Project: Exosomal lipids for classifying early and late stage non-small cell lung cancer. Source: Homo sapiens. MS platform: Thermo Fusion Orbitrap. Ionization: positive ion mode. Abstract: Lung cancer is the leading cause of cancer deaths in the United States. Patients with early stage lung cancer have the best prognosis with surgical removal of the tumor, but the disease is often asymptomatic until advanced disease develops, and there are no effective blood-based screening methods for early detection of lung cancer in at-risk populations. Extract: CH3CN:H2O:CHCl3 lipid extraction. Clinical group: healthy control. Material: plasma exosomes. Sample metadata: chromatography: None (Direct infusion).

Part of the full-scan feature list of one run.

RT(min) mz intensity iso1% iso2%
5.72 277.105 5.7e4 - -
5.72 291.136 5.5e4 - -
5.72 768.708 5.4e4 - -
5.72 429.240 4.8e4 - -
5.81 876.801 1.5e5 - -
5.81 286.186 8.0e4 - -
5.81 267.195 6.4e4 - -
5.90 569.433 3.1e5 41 -
5.90 277.216 1.6e5 - -
5.90 206.175 8.5e4 - -
5.90 309.206 5.7e4 - -
5.90 327.217 5.5e4 - -
5.90 263.164 4.7e4 - -
5.90 325.201 4.6e4 - -
5.90 1196.825 4.4e4 - -
5.99 217.105 2.4e5 - -
5.99 261.131 2.0e5 - -
5.99 333.204 9.1e4 - -
5.99 285.170 7.4e4 - -
5.99 281.211 5.8e4 - -
5.99 359.256 5.2e4 - -
5.99 302.206 5.1e4 - -
5.99 692.480 5.1e4 - -
5.99 279.232 4.9e4 - -
5.99 459.416 4.7e4 - -
5.99 220.182 4.2e4 - -
6.08 255.159 2.2e5 - -
6.08 196.126 1.8e5 - -
6.08 349.178 1.5e5 - -
6.08 303.193 1.3e5 - -
6.08 281.175 5.6e4 - -
6.08 250.188 4.5e4 - -
6.08 247.169 4.4e4 - -
6.08 210.121 4.2e4 - -
6.08 811.758 4.2e4 - -
6.08 642.618 4.0e4 - -
6.17 173.449 1.5e5 - -
6.17 301.165 4.4e4 - -
6.17 241.153 4.3e4 - -
6.17 329.196 4.1e4 - -
6.26 365.105 1.4e5 - -
6.26 242.925 1.0e5 - -
6.26 641.837 6.5e4 - -
6.26 505.863 6.4e4 - -
6.26 205.159 4.1e4 - -
6.35 297.206 4.5e4 - -
6.35 280.162 4.2e4 - -
6.35 309.242 3.5e4 - -
6.44 490.869 4.2e4 - -
6.44 703.413 3.8e4 - -
6.53 275.162 3.8e4 - -
6.53 492.884 3.7e4 - -
6.62 211.096 5.1e4 - -
6.62 287.222 4.1e4 - -
6.62 218.139 3.5e4 - -
6.62 605.584 2.9e4 - -
6.71 714.588 3.9e4 - -
6.71 207.102 3.9e4 - -
6.71 279.195 3.5e4 - -
6.71 213.149 3.1e4 - -
6.79 204.093 4.3e4 - -
6.79 295.227 3.6e4 - -
6.79 628.859 3.3e4 - -
6.88 573.850 6.6e4 - -
6.88 850.728 3.9e4 - -
6.88 241.107 3.5e4 - -
6.97 718.837 3.9e4 - -
6.97 485.303 3.7e4 - -
6.97 270.170 3.2e4 - -
7.06 459.416 3.9e4 - -
7.06 312.202 3.7e4 - -
7.06 356.372 3.6e4 - -
7.15 876.801 1.3e5 - -
7.15 396.278 3.6e4 - -
7.15 348.238 3.0e4 - -
7.24 585.428 5.3e4 - -
7.24 359.256 4.0e4 - -
7.24 921.731 3.1e4 - -
7.33 214.253 3.5e4 - -
7.42 686.418 1.3e5 - -
7.42 760.585 1.1e5 - -
7.42 242.284 3.8e4 - -
7.42 284.295 3.4e4 - -
7.42 256.162 3.0e4 - -
7.42 353.266 2.7e4 - -
7.51 878.816 5.3e4 - -
7.51 714.588 4.8e4 - -
7.51 458.322 4.3e4 - -
7.51 358.308 4.0e4 - -
7.51 301.329 3.9e4 - -
7.51 378.296 3.8e4 - -
7.51 587.549 3.8e4 - -
7.51 310.238 3.7e4 - -
7.51 352.321 3.7e4 - -
7.51 313.971 3.2e4 - -
7.51 698.255 3.0e4 - -
7.60 611.767 3.4e4 - -
7.69 247.169 3.0e4 - -
7.78 642.618 4.4e4 - -
7.78 694.832 3.2e4 - -
